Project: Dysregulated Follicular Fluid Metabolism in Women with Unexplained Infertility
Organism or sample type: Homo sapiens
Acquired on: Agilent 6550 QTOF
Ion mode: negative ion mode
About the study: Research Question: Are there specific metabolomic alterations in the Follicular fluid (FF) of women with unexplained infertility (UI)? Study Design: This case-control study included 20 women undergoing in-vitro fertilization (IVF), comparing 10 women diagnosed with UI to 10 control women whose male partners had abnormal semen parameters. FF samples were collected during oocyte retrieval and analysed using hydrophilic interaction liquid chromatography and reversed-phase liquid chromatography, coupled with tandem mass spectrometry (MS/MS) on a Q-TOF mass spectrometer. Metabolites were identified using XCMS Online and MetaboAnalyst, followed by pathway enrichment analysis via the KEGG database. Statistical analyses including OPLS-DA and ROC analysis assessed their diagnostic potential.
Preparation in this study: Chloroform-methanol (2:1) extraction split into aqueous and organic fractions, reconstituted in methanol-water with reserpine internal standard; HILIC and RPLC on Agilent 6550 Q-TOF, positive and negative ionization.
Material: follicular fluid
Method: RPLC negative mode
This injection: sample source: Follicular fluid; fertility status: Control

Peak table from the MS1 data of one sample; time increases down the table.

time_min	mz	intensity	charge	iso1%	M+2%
4.38	298.986	7.4e2	-	-	-
4.38	326.987	6.5e2	-	-	-
4.38	208.928	4.7e2	-	-	-
4.38	270.904	4.6e2	-	-	-
4.38	296.943	4.6e2	-	-	-
4.38	112.903	4.5e2	-	-	-
4.40	399.171	9.9e2	-	-	-
4.40	432.038	7.7e2	-	-	-
4.40	209.088	6.6e2	-	-	-
4.40	232.981	5.3e2	-	-	-
4.40	286.983	5.2e2	-	-	-
4.40	132.918	5.0e2	-	-	-
4.40	142.990	4.5e2	-	-	-
4.40	359.070	4.5e2	-	-	-
4.40	410.998	4.3e2	-	-	-
4.40	262.846	4.3e2	-	-	-
4.40	471.142	4.2e2	-	-	-
4.41	308.987	6.7e2	-	-	-
4.41	158.916	6.2e2	-	-	-
4.41	124.888	6.0e2	-	-	-
4.41	330.974	5.5e2	-	-	-
4.41	266.794	5.0e2	-	-	-
4.41	258.995	4.9e2	-	-	-
4.41	120.933	3.6e2	-	-	-
4.41	174.993	3.0e2	-	-	-
4.43	198.949	1.8e3	-	-	-
4.43	170.828	1.3e3	-	-	-
4.43	262.775	6.5e2	-	-	-
4.43	374.988	5.9e2	-	-	-
4.43	394.989	5.3e2	-	-	-
4.43	178.830	5.1e2	-	-	-
4.43	317.000	4.5e2	-	-	-
4.43	251.088	3.7e2	-	-	-
4.43	421.004	3.4e2	-	-	-
4.45	142.946	5.0e2	-	-	-
4.45	408.983	4.7e2	-	-	-
4.45	224.839	4.5e2	-	-	-
4.45	319.029	3.9e2	-	-	-
4.45	339.135	3.2e2	-	-	-
4.46	132.882	1.3e3	-	-	-
4.46	180.979	8.6e2	-	-	-
4.46	236.990	7.7e2	-	-	-
4.46	278.982	7.6e2	-	-	-
4.46	306.989	7.0e2	-	-	-
4.46	324.986	6.9e2	-	-	-
4.46	272.988	5.0e2	-	-	-
4.46	188.869	2.8e2	-	-	-
4.50	135.891	8.1e2	-	-	-
4.50	356.987	6.3e2	-	-	-
4.50	260.781	5.9e2	-	-	-
4.50	297.041	5.4e2	-	-	-
4.50	382.987	5.3e2	-	-	-
4.50	261.809	5.2e2	-	-	-
4.50	348.991	4.9e2	-	-	-
4.50	266.846	4.5e2	-	-	-
4.50	194.899	4.4e2	-	-	-
4.50	303.120	3.2e2	-	-	-
4.50	431.006	3.0e2	-	-	-
4.50	227.124	2.9e2	-	-	-
4.54	239.084	2.4e3	-	-	-
4.54	166.829	2.2e3	-	-	-
4.54	192.984	1.2e3	-	-	-
4.54	193.082	1.1e3	-	-	-
4.54	286.987	8.2e2	-	-	-
4.54	190.989	6.0e2	-	-	-
4.54	346.984	5.0e2	-	-	-
4.54	269.134	4.8e2	-	-	-
4.54	252.989	4.5e2	-	-	-
4.54	462.994	4.2e2	-	-	-
4.54	273.011	4.1e2	-	-	-
4.54	372.923	3.6e2	-	-	-
4.54	170.882	3.6e2	-	-	-
4.54	246.091	3.5e2	-	-	-
4.58	195.096	1.5e3	-	-	-
4.58	191.103	6.1e2	-	-	-
4.58	385.163	5.6e2	-	-	-
4.58	202.990	5.1e2	-	-	-
4.58	226.990	5.1e2	-	-	-
4.58	331.016	4.7e2	-	-	-
4.58	364.994	4.1e2	-	-	-
4.58	461.001	3.4e2	-	-	-
4.60	255.226	1.1e3	-	-	-
4.60	138.916	8.8e2	-	-	-
4.60	262.850	8.1e2	-	-	-
4.60	176.023	7.5e2	-	-	-
4.60	125.867	6.8e2	-	-	-
4.60	236.982	6.8e2	-	-	-
4.60	284.986	6.4e2	-	-	-
4.60	178.973	5.9e2	-	-	-
4.60	288.984	4.6e2	-	-	-
4.60	183.875	4.0e2	-	-	-
4.60	359.070	3.6e2	-	-	-
4.60	279.850	3.4e2	-	-	-
4.62	203.793	1.9e3	-	-	-
4.62	150.856	8.6e2	-	-	-
4.62	124.886	6.6e2	-	-	-
4.62	384.991	5.6e2	-	-	-
4.63	132.865	1.4e3	-	-	-
4.63	130.987	7.2e2	-	-	-
4.63	165.836	6.3e2	-	-	-
4.63	326.981	6.2e2	-	-	-
4.63	334.985	6.1e2	-	-	-
4.63	166.916	5.8e2	-	-	-
4.63	196.980	5.6e2	-	-	-
4.63	228.879	5.4e2	-	-	-
4.63	314.873	3.9e2	-	-	-
4.63	178.830	3.8e2	-	-	-
4.65	128.887	2.8e3	-	-	-
4.65	299.821	8.3e2	-	-	-
4.65	290.981	6.6e2	-	-	-
4.65	461.059	6.2e2	-	-	-
4.65	221.113	6.2e2	-	-	-
4.65	231.873	5.8e2	-	-	-
4.65	402.988	5.0e2	-	-	-
4.65	361.008	4.8e2	-	-	-
4.65	444.988	3.9e2	-	-	-
4.65	126.900	3.7e2	-	-	-
4.65	416.979	3.6e2	-	-	-
4.67	623.185	6.3e2	-	-	-
4.67	368.991	6.1e2	-	-	-
4.67	172.953	6.0e2	-	-	-
4.67	312.982	6.0e2	-	-	-
4.67	359.066	5.0e2	-	-	-
4.67	182.983	5.0e2	-	-	-
4.67	424.980	4.6e2	-	-	-
4.71	407.197	2.5e3	1	31	-
4.71	115.916	1.1e3	-	-	-
4.71	192.982	9.0e2	-	-	-
4.71	316.984	6.7e2	-	-	-
4.71	366.993	6.0e2	-	-	-
4.71	293.169	5.8e2	-	-	-
4.71	267.842	5.7e2	-	-	-
4.71	234.925	5.1e2	-	-	-
4.71	475.012	4.4e2	-	-	-
4.71	235.852	4.1e2	-	-	-
4.71	227.871	3.4e2	-	-	-
4.71	264.771	3.0e2	-	-	-
4.75	174.919	8.7e2	-	-	-
4.75	306.985	8.1e2	-	-	-
4.75	270.978	6.8e2	-	-	-
4.75	438.997	6.1e2	-	-	-
4.75	412.998	5.5e2	-	-	-
4.75	386.989	5.4e2	-	-	-
4.75	256.765	4.4e2	-	-	-
4.75	184.947	4.4e2	-	-	-
4.75	220.141	4.1e2	-	-	-
4.75	234.995	3.4e2	-	-	-
4.76	407.192	2.2e3	-	-	-
4.76	141.886	1.4e3	-	-	-
4.76	301.819	8.9e2	-	-	-
4.76	362.990	7.3e2	-	-	-
4.76	207.097	6.8e2	-	-	-
4.76	328.990	6.1e2	-	-	-
4.76	210.992	5.5e2	-	-	-
4.76	385.160	4.9e2	-	-	-
4.76	297.035	4.9e2	-	-	-
4.76	291.001	4.8e2	-	-	-
4.76	418.982	4.6e2	-	-	-
4.76	498.995	3.0e2	-	-	-
4.78	159.850	9.5e2	-	-	-
4.78	308.990	7.7e2	-	-	-
4.78	378.992	7.3e2	-	-	-
4.78	168.985	5.3e2	-	-	-
4.78	406.989	5.0e2	-	-	-
4.78	255.108	5.0e2	-	-	-
4.78	210.895	5.0e2	-	-	-
4.78	142.060	4.7e2	-	-	-
4.78	475.081	4.6e2	-	-	-
4.78	382.142	4.4e2	-	-	-
4.78	294.170	4.2e2	-	-	-
4.78	349.196	4.0e2	-	-	-
4.80	174.950	1.5e3	-	-	-
4.80	374.987	7.8e2	-	-	-
4.80	338.986	7.5e2	-	-	-
4.80	186.994	6.4e2	-	-	-
4.80	297.043	4.4e2	-	-	-
4.80	191.010	4.4e2	-	-	-
4.80	260.810	3.8e2	-	-	-
4.80	246.922	2.9e2	-	-	-
4.81	136.887	1.6e3	-	-	-
4.81	305.940	1.3e3	-	-	-
4.81	254.981	1.2e3	-	-	-
4.81	186.868	1.1e3	-	-	-
4.81	303.942	1.0e3	-	-	-
4.81	294.975	6.9e2	-	-	-
4.81	194.902	5.8e2	-	-	-
4.81	380.991	5.5e2	-	-	-
4.81	426.181	5.1e2	-	-	-
4.81	295.041	4.0e2	-	-	-
4.81	218.928	3.8e2	-	-	-
4.83	410.991	9.5e2	-	-	-
4.83	375.023	8.5e2	-	-	-
4.83	296.992	7.4e2	-	-	-
4.83	228.155	7.2e2	-	-	-
4.83	258.991	7.2e2	-	-	-
4.83	316.977	6.6e2	-	-	-
4.83	182.949	5.3e2	-	-	-
4.85	264.848	1.0e3	-	-	-
4.85	283.257	9.8e2	-	-	-
4.85	392.979	5.8e2	-	-	-
4.85	205.002	5.7e2	-	-	-
4.85	222.994	5.2e2	-	-	-
4.85	131.886	4.6e2	-	-	-
4.85	148.945	4.3e2	-	-	-
4.85	132.917	4.2e2	-	-	-
4.85	258.911	4.1e2	-	-	-
4.85	403.198	4.0e2	-	-	-
4.86	138.917	8.5e2	-	-	-
4.86	420.996	6.9e2	-	-	-
4.86	197.000	6.7e2	-	-	-
4.86	388.993	5.1e2	-	-	-
4.86	188.993	5.1e2	-	-	-
4.86	346.169	4.2e2	-	-	-
4.86	255.073	4.1e2	-	-	-
4.86	168.866	3.8e2	-	-	-
4.90	155.860	2.5e3	-	-	-
4.90	298.986	8.6e2	-	-	-
4.90	350.986	8.2e2	-	-	-
4.90	194.079	7.0e2	-	-	-
4.90	251.087	6.2e2	-	-	-
4.90	140.911	5.5e2	-	-	-
4.90	244.998	5.2e2	-	-	-
4.90	232.921	4.7e2	-	-	-
4.90	126.877	4.4e2	-	-	-
4.90	198.994	4.2e2	-	-	-
4.90	203.079	3.4e2	-	-	-
4.94	280.980	1.0e3	-	-	-
4.94	203.830	6.1e2	-	-	-
4.94	140.990	5.4e2	-	-	-
4.94	303.044	5.3e2	-	-	-
4.94	190.987	5.1e2	-	-	-
4.94	230.998	4.9e2	-	-	-
4.94	339.164	4.9e2	-	-	-
4.94	515.110	4.7e2	-	-	-
4.94	351.209	4.6e2	-	-	-
4.94	425.000	4.5e2	-	-	-
4.94	285.123	3.5e2	-	-	-
4.95	320.980	7.0e2	-	-	-
4.95	307.148	6.9e2	-	-	-
4.95	360.989	5.9e2	-	-	-
4.95	274.988	5.7e2	-	-	-
4.95	273.010	4.7e2	-	-	-
4.95	438.984	4.3e2	-	-	-
4.95	461.063	4.3e2	-	-	-
4.95	476.996	3.1e2	-	-	-
4.95	204.822	2.8e2	-	-	-
4.97	358.981	7.5e2	-	-	-
4.97	189.864	7.2e2	-	-	-
4.97	472.993	6.2e2	-	-	-
4.97	222.989	5.7e2	-	-	-
4.97	228.879	5.4e2	-	-	-
4.97	249.103	4.3e2	-	-	-
4.97	151.869	4.2e2	-	-	-
4.97	242.166	4.0e2	-	-	-
4.97	490.992	3.4e2	-	-	-
4.97	230.845	3.0e2	-	-	-
4.99	248.989	9.5e2	-	-	-
4.99	401.202	8.1e2	-	-	-
4.99	253.820	7.3e2	-	-	-
4.99	310.983	7.0e2	-	-	-
4.99	270.979	6.0e2	-	-	-
4.99	192.928	5.2e2	-	-	-
4.99	260.783	5.0e2	-	-	-
4.99	504.987	3.2e2	-	-	-
5.00	344.987	8.5e2	-	-	-
5.00	276.985	8.5e2	-	-	-
5.00	209.828	7.0e2	-	-	-
5.00	208.980	7.0e2	-	-	-
5.00	271.829	6.9e2	-	-	-
5.00	365.001	5.9e2	-	-	-
5.00	218.998	4.8e2	-	-	-
5.00	323.133	3.9e2	-	-	-
5.02	217.844	1.2e3	-	-	-
5.02	166.919	9.7e2	-	-	-
5.02	342.976	9.3e2	-	-	-
5.02	332.987	8.7e2	-	-	-
5.02	403.146	7.4e2	-	-	-
5.02	165.832	5.9e2	-	-	-
5.02	234.924	5.3e2	-	-	-
5.02	132.987	4.5e2	-	-	-
5.02	460.996	3.5e2	-	-	-
5.04	306.988	1.0e3	-	-	-
5.04	236.099	7.5e2	-	-	-
5.04	154.923	6.2e2	-	-	-
5.04	268.793	5.6e2	-	-	-
5.04	361.159	4.6e2	-	-	-
5.04	379.162	3.4e2	-	-	-
5.05	143.861	1.0e3	-	-	-
5.05	410.996	9.9e2	-	-	-
5.05	412.992	7.7e2	-	-	-
5.05	272.990	7.6e2	-	-	-
5.05	159.874	6.5e2	-	-	-
5.05	170.941	6.3e2	-	-	-
5.05	144.988	5.7e2	-	-	-
5.05	202.987	5.6e2	-	-	-
5.05	203.835	3.6e2	-	-	-
5.09	187.128	1.0e3	-	-	-
5.09	210.990	8.0e2	-	-	-
5.09	372.994	8.0e2	-	-	-
5.09	269.832	7.5e2	-	-	-
5.09	262.776	7.4e2	-	-	-
5.09	206.986	5.9e2	-	-	-
5.09	232.977	5.8e2	-	-	-
5.09	230.876	5.4e2	-	-	-
5.09	114.930	4.8e2	-	-	-
5.09	212.990	4.6e2	-	-	-
5.09	463.001	4.0e2	-	-	-
5.09	210.837	3.8e2	-	-	-
5.09	126.998	3.6e2	-	-	-
5.13	253.138	1.0e3	-	-	-
5.13	300.990	9.5e2	-	-	-
5.13	376.982	8.3e2	-	-	-
5.13	378.987	8.0e2	-	-	-
5.13	450.991	6.7e2	-	-	-
5.13	222.994	6.3e2	-	-	-
5.13	289.002	5.6e2	-	-	-
5.13	176.994	5.4e2	-	-	-
5.13	486.996	4.5e2	-	-	-
5.13	239.124	4.1e2	-	-	-
5.13	337.135	3.7e2	-	-	-
5.13	294.172	3.5e2	-	-	-
5.14	258.813	9.1e2	-	-	-
5.14	434.994	7.8e2	-	-	-
5.14	346.980	7.8e2	-	-	-
5.14	230.979	7.6e2	-	-	-
5.14	267.841	6.9e2	-	-	-
5.14	137.020	5.0e2	-	-	-
5.14	475.077	5.0e2	-	-	-
5.14	202.822	4.4e2	-	-	-
5.14	273.823	4.3e2	-	-	-
5.14	283.012	4.2e2	-	-	-
5.16	259.809	3.3e3	-	-	-
5.16	280.985	1.0e3	-	-	-
5.16	408.987	9.0e2	-	-	-
5.16	296.987	8.4e2	-	-	-
5.16	392.987	7.1e2	-	-	-
5.16	363.173	6.4e2	-	-	-
5.20	256.981	7.4e2	-	-	-
5.20	313.109	6.5e2	-	-	-
5.20	196.980	6.1e2	-	-	-
5.20	200.991	5.6e2	-	-	-
5.20	450.999	5.4e2	-	-	-
5.20	200.913	4.4e2	-	-	-
5.20	208.973	4.3e2	-	-	-
5.20	183.909	3.1e2	-	-	-
5.20	532.991	3.0e2	-	-	-
5.21	329.166	1.9e3	-	-	-
5.21	293.166	1.2e3	-	-	-
5.21	356.985	1.0e3	-	-	-
5.21	290.988	8.5e2	-	-	-
5.21	383.194	7.0e2	-	-	-
5.21	232.981	6.4e2	-	-	-
5.21	401.166	6.0e2	-	-	-
5.21	515.110	5.8e2	-	-	-
5.21	191.010	5.3e2	-	-	-
5.21	251.088	4.8e2	-	-	-
5.23	286.982	1.2e3	-	-	-
5.23	242.050	9.4e2	-	-	-
5.23	402.992	9.2e2	-	-	-
5.23	362.990	7.8e2	-	-	-
5.23	360.986	7.5e2	-	-	-
5.23	327.151	7.4e2	-	-	-
5.23	370.981	6.7e2	-	-	-
5.23	452.992	4.9e2	-	-	-
5.23	459.005	4.8e2	-	-	-
5.23	295.041	4.6e2	-	-	-
5.23	202.799	4.5e2	-	-	-
5.23	266.846	4.2e2	-	-	-
5.25	209.147	2.5e3	-	-	-
5.25	396.157	2.2e3	-	-	-
5.25	405.176	1.2e3	-	-	-
5.25	350.982	9.5e2	-	-	-
5.25	268.984	8.5e2	-	-	-
5.25	374.984	8.4e2	-	-	-
5.25	346.988	7.3e2	-	-	-
5.25	284.989	7.1e2	-	-	-
5.25	220.141	6.5e2	-	-	-
5.25	419.024	5.8e2	-	-	-
5.25	164.991	5.0e2	-	-	-
5.25	363.023	5.0e2	-	-	-
5.25	208.897	3.8e2	-	-	-
5.29	349.194	1.2e3	-	-	-
5.29	280.978	1.1e3	-	-	-
5.29	374.989	9.0e2	-	-	-
5.29	152.992	8.0e2	-	-	-
5.29	442.987	6.9e2	-	-	-
5.29	165.835	5.7e2	-	-	-
5.29	337.022	5.7e2	-	-	-
5.29	234.992	5.3e2	-	-	-
5.29	462.989	4.7e2	-	-	-
5.29	298.827	4.3e2	-	-	-
5.32	253.136	1.6e3	-	-	-
5.32	299.822	1.0e3	-	-	-
5.32	132.865	1.0e3	-	-	-
5.32	336.982	9.7e2	-	-	-
5.32	314.985	9.4e2	-	-	-
5.32	231.872	8.7e2	-	-	-
5.32	186.993	8.6e2	-	-	-
5.32	416.989	8.5e2	-	-	-
5.32	382.987	8.4e2	-	-	-
